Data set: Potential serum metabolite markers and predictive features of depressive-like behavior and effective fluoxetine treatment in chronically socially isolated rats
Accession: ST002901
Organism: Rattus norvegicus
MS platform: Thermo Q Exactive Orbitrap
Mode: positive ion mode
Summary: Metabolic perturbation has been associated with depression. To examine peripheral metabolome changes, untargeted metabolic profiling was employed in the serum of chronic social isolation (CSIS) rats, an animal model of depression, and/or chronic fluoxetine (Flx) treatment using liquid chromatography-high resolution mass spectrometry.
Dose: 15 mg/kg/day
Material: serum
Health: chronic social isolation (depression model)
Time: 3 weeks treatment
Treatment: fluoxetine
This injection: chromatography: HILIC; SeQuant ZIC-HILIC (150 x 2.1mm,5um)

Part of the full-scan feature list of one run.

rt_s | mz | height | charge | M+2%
10 | 84.0572 | 4.3e5 | - | -
10 | 105.0421 | 2.9e5 | - | -
10 | 83.0811 | 4.4e4 | - | -
17 | 83.0706 | 2.5e4 | - | -
21 | 88.0392 | 4.9e5 | - | -
21 | 105.0421 | 3.1e5 | - | -
31 | 83.0494 | 2.3e4 | - | -
35 | 64.0159 | 2.5e5 | - | -
35 | 370.3668 | 2.0e5 | - | -
35 | 390.3354 | 1.4e5 | - | -
42 | 81.0472 | 4.0e4 | - | -
46 | 104.1067 | 1.1e6 | - | -
46 | 74.0963 | 3.3e5 | - | -
46 | 71.0603 | 2.1e4 | - | -
52 | 706.6109 | 1.4e6 | 1 | -
52 | 896.7679 | 2.0e5 | - | -
52 | 599.5018 | 1.5e5 | - | -
56 | 319.2256 | 1.4e6 | - | -
56 | 325.2151 | 1.2e6 | - | -
56 | 317.2100 | 1.2e6 | - | -
56 | 335.2205 | 1.0e6 | 1 | -
56 | 117.0696 | 8.2e5 | - | -
56 | 315.1944 | 7.7e5 | - | -
56 | 131.0852 | 7.6e5 | - | -
56 | 119.0852 | 6.9e5 | - | -
56 | 175.1477 | 6.4e5 | - | -
56 | 165.0906 | 5.7e5 | - | -
56 | 333.2050 | 5.6e5 | - | -
56 | 279.2310 | 5.6e5 | - | -
56 | 299.1994 | 5.5e5 | - | -
56 | 152.0702 | 5.3e5 | - | -
56 | 105.0697 | 5.3e5 | - | -
56 | 351.2154 | 5.0e5 | - | -
56 | 133.1009 | 5.0e5 | - | -
56 | 115.0540 | 5.0e5 | - | -
56 | 135.1165 | 4.9e5 | - | -
56 | 233.1529 | 4.3e5 | - | -
56 | 121.1009 | 4.0e5 | - | -
56 | 343.2256 | 4.0e5 | - | -
56 | 129.0695 | 3.9e5 | - | -
